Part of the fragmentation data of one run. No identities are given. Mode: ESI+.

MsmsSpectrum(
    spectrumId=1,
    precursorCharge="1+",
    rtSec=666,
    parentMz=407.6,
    msms=[(407.6,100),(407.6,49),(391.6,28),(375.6,23),(373.6,20),(359.5,32),(357.5,17),(331.5,17),(315.5,28),(313.5,23),(297.4,17),(255.4,14),(173.5,18),(173.5,26),(119.2,14),(81.2,16)]
)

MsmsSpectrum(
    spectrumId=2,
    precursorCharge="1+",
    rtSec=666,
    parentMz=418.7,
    msms=[(418.8,3),(418.6,4),(418.6,3),(402.6,19),(401.6,100),(400.8,2),(387.6,4),(369.5,3),(273.4,6),(255.4,7),(202.3,5),(201.3,59),(183.3,11),(149.2,2),(147.2,6),(129.2,15),(115.2,1),(111.2,18),(101.2,7),(83.1,3)]
)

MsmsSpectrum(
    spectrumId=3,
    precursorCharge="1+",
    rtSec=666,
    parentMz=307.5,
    msms=[(307.6,11),(307.5,29),(307.5,100),(289.5,12),(275.4,19),(257.4,7),(247.4,10),(229.4,7),(221.1,5),(173.5,15),(173.5,7),(133.2,7),(121.2,8),(109.2,8),(107.2,8),(95.2,16),(81.2,7)]
)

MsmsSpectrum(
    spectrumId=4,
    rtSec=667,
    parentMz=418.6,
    msms=[(418.8,4),(418.7,2),(418.7,2),(418.6,8),(418.6,6),(402.6,18),(401.6,100),(400.8,2),(329.5,5),(273.4,6),(255.4,7),(202.3,4),(201.3,62),(183.3,11),(173.5,15),(149.2,4),(147.2,10),(129.2,18),(113.2,7),(111.2,24),(101.2,8)]
)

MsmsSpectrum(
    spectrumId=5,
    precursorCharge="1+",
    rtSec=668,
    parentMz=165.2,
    msms=[(165.3,9),(165.3,2),(165.2,100),(150.2,16),(137.2,2),(135.2,2),(124.2,2),(122.2,21),(119.2,2),(109.2,2),(107.2,2),(107.2,2),(107.1,12),(95.2,2),(95.1,5),(92.1,2),(91.1,2),(81.2,3),(79.1,3),(77.1,3),(67.1,1)]
)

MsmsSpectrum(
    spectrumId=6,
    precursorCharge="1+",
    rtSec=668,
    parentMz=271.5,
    msms=[(271.4,10),(257.4,16),(253.4,5),(239.4,35),(221.4,100),(203.3,15),(193.4,17),(185.3,12),(175.3,23),(137.2,7),(133.2,6),(123.2,10),(119.2,8),(109.2,5),(95.2,8),(81.2,6)]
)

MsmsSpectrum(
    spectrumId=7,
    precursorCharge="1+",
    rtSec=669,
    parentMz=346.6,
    msms=[(311.5,62),(297.5,19),(279.5,100),(265.5,82),(261.4,41),(251.4,35),(233.4,53),(215.4,45),(153.2,37),(135.3,23),(133.2,19),(123.2,18),(121.2,21),(109.2,34),(95.2,46),(81.2,31)]
)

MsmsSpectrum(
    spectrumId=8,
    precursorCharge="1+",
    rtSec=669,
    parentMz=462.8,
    msms=[(462.8,18),(462.7,5),(462.7,7),(445.7,4),(445.7,6),(445.7,9),(431.7,26),(431.7,5),(431.6,10),(430.7,100),(427.7,7),(413.6,7),(327.6,16),(312.6,6),(263.5,9),(245.5,8),(173.5,12),(173.3,25),(167.2,6),(136.2,7),(134.2,22),(133.2,8),(121.2,8),(119.2,6),(109.2,9),(95.2,12),(81.2,8),(69.1,8)]
)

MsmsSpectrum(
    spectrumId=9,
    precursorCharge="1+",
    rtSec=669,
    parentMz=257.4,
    msms=[(257.4,9),(239.4,39),(221.4,100),(207.3,11),(203.3,16),(193.3,19),(185.3,15),(179.3,10),(175.3,26),(161.3,12),(146.8,2),(137.2,11),(133.2,10),(123.2,19),(119.2,15),(95.2,17),(81.2,12)]
)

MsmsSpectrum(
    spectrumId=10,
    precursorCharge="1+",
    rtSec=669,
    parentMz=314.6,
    msms=[(314.6,100),(283.5,11),(279.5,2),(265.4,4),(237.4,1),(195.4,2),(173.5,3),(149.2,2),(121.2,1),(118.2,20),(111.2,2),(95.2,2),(81.2,2),(71.2,2),(69.1,1),(58.1,16)]
)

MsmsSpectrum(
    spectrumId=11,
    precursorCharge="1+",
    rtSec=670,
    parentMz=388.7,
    msms=[(388.7,10),(388.6,16),(371.6,16),(357.5,16),(339.6,43),(321.5,19),(311.5,17),(307.5,34),(289.5,19),(275.5,20),(261.4,100),(225.4,18),(173.5,17),(121.2,18),(109.2,21),(107.2,17),(95.2,27)]
)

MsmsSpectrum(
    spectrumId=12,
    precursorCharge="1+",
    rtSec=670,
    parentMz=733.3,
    msms=[(733.3,33),(717.2,10),(716.2,9),(699.0,4),(554.0,5),(548.2,4),(456.9,4),(453.7,5),(440.4,4),(349.6,8),(295.5,5),(292.5,6),(291.5,14),(266.1,5),(233.4,27),(216.0,4),(197.1,4),(186.0,4),(176.3,7),(175.3,54),(173.5,9),(173.5,23),(173.3,5),(158.3,8),(125.8,4),(118.2,7),(117.2,100),(115.2,15),(109.2,5),(107.2,6)]
)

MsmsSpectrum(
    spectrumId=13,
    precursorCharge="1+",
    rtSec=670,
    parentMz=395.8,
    msms=[(395.8,100),(395.6,18),(395.6,17),(379.6,20),(378.7,8),(377.7,31),(361.6,20),(347.5,21),(347.5,14),(333.5,10),(329.5,14),(319.5,10),(301.5,16),(287.4,8),(197.4,50),(173.5,17),(133.2,8),(109.2,9),(107.2,9)]
)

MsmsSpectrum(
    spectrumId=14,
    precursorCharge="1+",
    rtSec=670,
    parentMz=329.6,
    msms=[(329.5,36),(279.5,100),(265.5,49),(261.4,63),(251.4,44),(233.4,56),(215.4,57),(153.2,57),(135.3,35),(133.2,35),(121.2,38),(109.2,60),(95.2,89),(81.2,79),(69.1,30),(67.1,36)]
)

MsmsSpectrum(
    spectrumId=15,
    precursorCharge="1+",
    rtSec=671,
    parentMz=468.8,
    msms=[(468.8,58),(468.7,1),(452.7,1),(451.7,2),(451.7,1),(450.7,9),(433.7,2),(433.7,2),(419.7,1),(419.6,4),(401.6,2),(401.6,2),(341.5,2),(285.5,4),(239.4,3),(185.3,5),(184.3,100),(173.5,2),(133.2,2),(125.1,3),(119.2,2),(105.2,3),(104.2,71),(95.2,2),(89.1,2),(86.2,10)]
)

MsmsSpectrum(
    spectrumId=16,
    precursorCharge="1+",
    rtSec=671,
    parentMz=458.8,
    msms=[(458.8,100),(458.8,3),(458.7,2),(458.7,6),(441.7,5),(423.7,2),(417.6,3),(288.6,5),(271.6,10),(270.5,67),(216.3,5),(215.3,41),(173.5,7),(171.3,3),(153.2,3),(127.2,8),(123.2,3),(111.2,4),(109.2,4),(109.2,8),(97.2,6),(95.2,5)]
)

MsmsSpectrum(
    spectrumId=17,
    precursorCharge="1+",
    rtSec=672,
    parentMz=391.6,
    msms=[(391.6,24),(391.6,42),(391.6,19),(359.5,15),(343.5,12),(315.5,13),(313.5,12),(257.4,33),(211.3,12),(179.3,20),(167.2,11),(149.2,100),(139.2,13),(133.2,14),(121.2,13),(115.2,13),(115.2,15),(81.2,14),(71.2,14)]
)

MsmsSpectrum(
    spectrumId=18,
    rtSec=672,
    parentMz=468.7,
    msms=[(468.8,59),(452.7,2),(451.7,2),(451.7,4),(450.7,10),(433.7,4),(433.7,5),(419.7,2),(419.6,6),(401.6,3),(387.6,4),(359.5,3),(341.5,3),(285.5,4),(283.5,3),(239.4,5),(185.3,4),(184.3,100),(173.5,5),(133.2,4),(125.1,2),(109.2,3),(104.2,65),(89.1,5),(86.2,8)]
)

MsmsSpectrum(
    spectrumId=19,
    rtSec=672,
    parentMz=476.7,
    msms=[(476.8,100),(476.8,1),(476.7,2),(476.7,3),(476.7,1),(459.7,3),(459.7,5),(459.7,1),(445.7,2),(441.7,2),(441.7,4),(427.6,3),(423.7,1),(399.6,2),(399.6,2),(381.6,2),(367.6,2),(313.5,2),(285.5,2),(203.3,2),(175.3,2),(173.5,6),(148.2,2),(133.2,2),(123.2,2),(121.2,2),(115.2,1),(109.2,2),(95.2,2),(81.2,2)]
)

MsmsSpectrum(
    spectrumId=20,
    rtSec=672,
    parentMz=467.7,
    msms=[(467.7,3),(467.7,5),(467.7,3),(451.7,3),(451.7,10),(450.7,8),(433.7,7),(427.6,4),(419.6,13),(419.6,4),(418.6,4),(401.6,6),(391.6,4),(387.6,5),(373.6,5),(359.5,6),(341.5,6),(184.3,100),(147.2,4),(109.2,4),(107.2,5),(104.2,58),(86.2,7)]
)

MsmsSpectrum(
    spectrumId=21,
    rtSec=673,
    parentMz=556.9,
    msms=[(557.0,4),(556.9,64),(556.8,9),(556.8,8),(539.8,6),(521.9,69),(521.8,8),(520.9,100),(507.8,9),(507.7,5),(489.7,7),(475.7,5),(475.7,5),(471.7,6),(457.7,4),(412.7,10),(371.6,5),(346.6,7),(327.5,13),(279.4,14),(270.5,6),(205.3,7),(193.3,6),(191.3,5),(165.3,6),(163.2,5),(133.2,11),(123.2,7),(121.2,5),(109.2,5),(109.2,6),(89.1,12)]
)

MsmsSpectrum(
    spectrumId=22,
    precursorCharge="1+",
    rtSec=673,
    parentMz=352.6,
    msms=[(352.6,53),(352.6,28),(335.6,17),(334.6,100),(317.5,21),(303.5,21),(303.5,15),(252.5,17),(173.5,43),(124.1,73),(109.2,23),(95.2,26),(83.2,16),(81.2,19),(71.2,16),(69.1,15),(67.1,15)]
)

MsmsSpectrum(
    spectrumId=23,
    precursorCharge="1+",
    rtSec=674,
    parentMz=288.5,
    msms=[(288.6,67),(288.6,38),(271.5,20),(257.4,32),(253.4,37),(239.4,28),(229.3,15),(221.4,100),(203.3,22),(193.4,31),(175.3,40),(133.2,14),(123.2,10),(119.2,14),(115.2,3),(106.2,13),(88.2,9)]
)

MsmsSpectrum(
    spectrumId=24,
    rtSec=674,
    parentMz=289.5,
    msms=[(289.6,43),(289.5,16),(289.5,100),(289.4,24),(271.4,18),(257.4,18),(243.4,15),(231.4,19),(229.4,17),(229.3,38),(222.4,41),(215.3,15),(173.5,40),(145.2,14),(121.2,15),(115.2,18),(109.2,14),(108.1,7)]
)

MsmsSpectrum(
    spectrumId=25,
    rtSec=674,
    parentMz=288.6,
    msms=[(288.6,100),(288.6,43),(271.5,12),(257.4,27),(253.4,20),(239.4,18),(229.3,15),(221.4,70),(203.3,13),(193.3,19),(175.3,25),(133.2,10),(119.2,13),(115.2,6),(106.2,19),(95.2,13),(57.1,12)]
)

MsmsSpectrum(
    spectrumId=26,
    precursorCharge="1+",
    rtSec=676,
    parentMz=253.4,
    msms=[(253.4,100),(235.4,40),(225.4,46),(221.4,39),(193.4,20),(189.4,18),(175.3,35),(135.3,22),(133.2,22),(119.2,24),(109.2,16),(95.2,22),(95.1,17),(93.2,20),(81.2,22),(57.1,43)]
)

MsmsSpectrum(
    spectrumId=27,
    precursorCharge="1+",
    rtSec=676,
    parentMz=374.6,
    msms=[(357.6,5),(343.5,5),(339.6,5),(325.5,8),(315.5,5),(307.5,44),(293.5,19),(290.4,6),(276.4,16),(275.4,100),(265.4,11),(247.4,13),(229.4,6),(137.2,6),(123.2,5),(81.2,5)]
)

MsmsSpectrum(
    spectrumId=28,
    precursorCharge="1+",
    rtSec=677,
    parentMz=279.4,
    msms=[(279.5,14),(279.4,2),(279.4,2),(279.4,100),(261.4,2),(247.4,2),(220.3,1),(219.4,2),(219.3,33),(205.3,4),(201.2,12),(163.3,2),(149.2,2),(146.9,1),(146.8,1),(121.2,2),(109.2,2),(107.2,2),(95.2,4),(93.2,2),(81.2,4),(69.1,2)]
)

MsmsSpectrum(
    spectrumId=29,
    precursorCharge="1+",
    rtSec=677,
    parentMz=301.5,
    msms=[(301.6,6),(256.4,6),(255.4,100),(253.4,9),(237.4,23),(219.4,10),(209.4,10),(201.3,8),(173.3,7),(167.3,46),(149.3,8),(125.2,6),(113.2,7),(107.2,6),(97.2,8),(95.2,8)]
)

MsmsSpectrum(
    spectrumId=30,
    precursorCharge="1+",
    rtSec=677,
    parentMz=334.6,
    msms=[(334.6,18),(293.5,31),(193.3,32),(189.3,56),(175.3,60),(166.2,29),(165.3,17),(165.2,31),(157.2,51),(143.2,37),(143.2,68),(129.2,100),(125.2,26),(111.2,85),(83.2,40),(69.1,61)]
)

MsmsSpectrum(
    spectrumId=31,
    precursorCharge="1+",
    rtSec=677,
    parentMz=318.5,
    msms=[(269.4,26),(256.4,9),(255.4,100),(241.4,4),(237.4,20),(219.4,8),(209.4,8),(201.3,5),(191.3,4),(181.3,4),(173.3,4),(167.3,30),(149.3,4),(115.2,1),(113.2,4),(107.2,4),(95.2,4)]
)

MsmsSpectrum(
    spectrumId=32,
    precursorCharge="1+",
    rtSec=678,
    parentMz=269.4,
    msms=[(255.4,59),(251.4,12),(237.4,50),(219.4,15),(209.4,15),(201.3,12),(195.3,25),(167.3,100),(149.3,21),(125.2,13),(113.2,13),(107.2,20),(97.2,17),(95.2,20),(93.2,14),(83.1,14)]
)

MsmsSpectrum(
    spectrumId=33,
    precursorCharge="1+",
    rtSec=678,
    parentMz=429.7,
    msms=[(413.6,27),(413.6,16),(399.6,15),(381.6,22),(363.6,52),(349.5,17),(332.5,19),(331.5,100),(303.5,27),(289.5,32),(162.2,12),(146.8,11),(133.2,16),(123.2,15),(109.2,25),(107.2,16),(95.2,15),(81.2,18)]
)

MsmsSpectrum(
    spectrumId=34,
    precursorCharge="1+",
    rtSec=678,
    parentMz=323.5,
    msms=[(323.5,7),(323.5,100),(305.5,9),(291.5,18),(291.4,6),(273.5,11),(263.4,4),(245.4,5),(231.4,4),(175.3,5),(173.5,10),(123.2,5),(121.2,6),(109.2,5),(107.2,4),(81.2,4)]
)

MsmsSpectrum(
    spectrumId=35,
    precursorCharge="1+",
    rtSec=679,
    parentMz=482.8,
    msms=[(482.9,27),(482.8,28),(466.7,33),(465.7,61),(451.7,29),(447.7,47),(447.7,86),(434.7,36),(433.7,26),(433.7,100),(433.6,43),(415.7,29),(415.6,69),(387.6,46),(383.6,45),(373.6,42),(283.5,69),(184.3,65),(173.5,61),(173.5,40),(165.3,37),(161.3,40),(135.3,40),(133.2,37),(121.2,41),(115.2,31),(109.2,37),(89.1,53)]
)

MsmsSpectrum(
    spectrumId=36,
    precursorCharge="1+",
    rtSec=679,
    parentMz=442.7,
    msms=[(442.8,100),(442.7,14),(442.7,26),(425.6,21),(401.6,41),(393.6,21),(393.6,61),(379.7,15),(375.6,22),(375.6,21),(361.5,32),(343.5,27),(333.5,28),(315.5,22),(301.4,27),(270.5,67),(173.5,52),(109.2,25),(99.1,24),(95.2,22)]
)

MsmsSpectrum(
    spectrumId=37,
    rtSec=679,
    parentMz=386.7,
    msms=[(386.7,13),(386.7,50),(386.6,5),(355.5,8),(351.6,8),(327.6,5),(295.5,5),(270.5,7),(259.4,7),(179.3,5),(173.5,6),(143.2,9),(133.2,5),(121.2,6),(109.2,8),(99.1,100),(95.2,9),(81.2,5)]
)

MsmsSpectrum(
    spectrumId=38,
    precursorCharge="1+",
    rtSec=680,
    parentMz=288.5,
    msms=[(288.6,98),(288.6,13),(271.5,16),(257.4,20),(253.4,60),(239.4,24),(229.3,16),(221.4,100),(203.3,21),(193.4,47),(175.3,34),(173.5,16),(119.2,18),(109.2,15),(106.2,17),(95.2,12)]
)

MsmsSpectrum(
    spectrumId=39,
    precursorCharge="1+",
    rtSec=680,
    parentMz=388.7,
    msms=[(388.7,4),(339.6,38),(321.5,11),(308.5,15),(307.5,71),(289.5,18),(275.5,32),(262.4,15),(261.4,100),(243.4,25),(225.4,12),(201.4,12),(167.3,10),(121.2,21),(115.2,5),(111.2,11),(109.2,9),(95.2,12)]
)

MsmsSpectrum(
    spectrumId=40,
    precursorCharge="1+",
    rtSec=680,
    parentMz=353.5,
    msms=[(353.5,34),(321.5,100),(289.4,26),(275.4,23),(265.4,68),(261.4,61),(233.4,29),(233.3,84),(219.4,56),(205.3,23),(163.2,27),(133.2,25),(109.2,30),(107.2,27),(83.1,24),(71.2,27)]
)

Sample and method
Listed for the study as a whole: Synechococcus, environmental samples
Acquired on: Orbitrap ID-X
Preparation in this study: Solid-phase extraction (PPL) of marine DOM and algal extracts; LC-MS/MS on Orbitrap ID-X, positive mode, data-dependent MS2.
Run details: method: Orbitrap ID-X, positive mode, MS2; extract: PPL solid-phase extraction
Study: DOM Interlab-LCMS 2021 - lab13
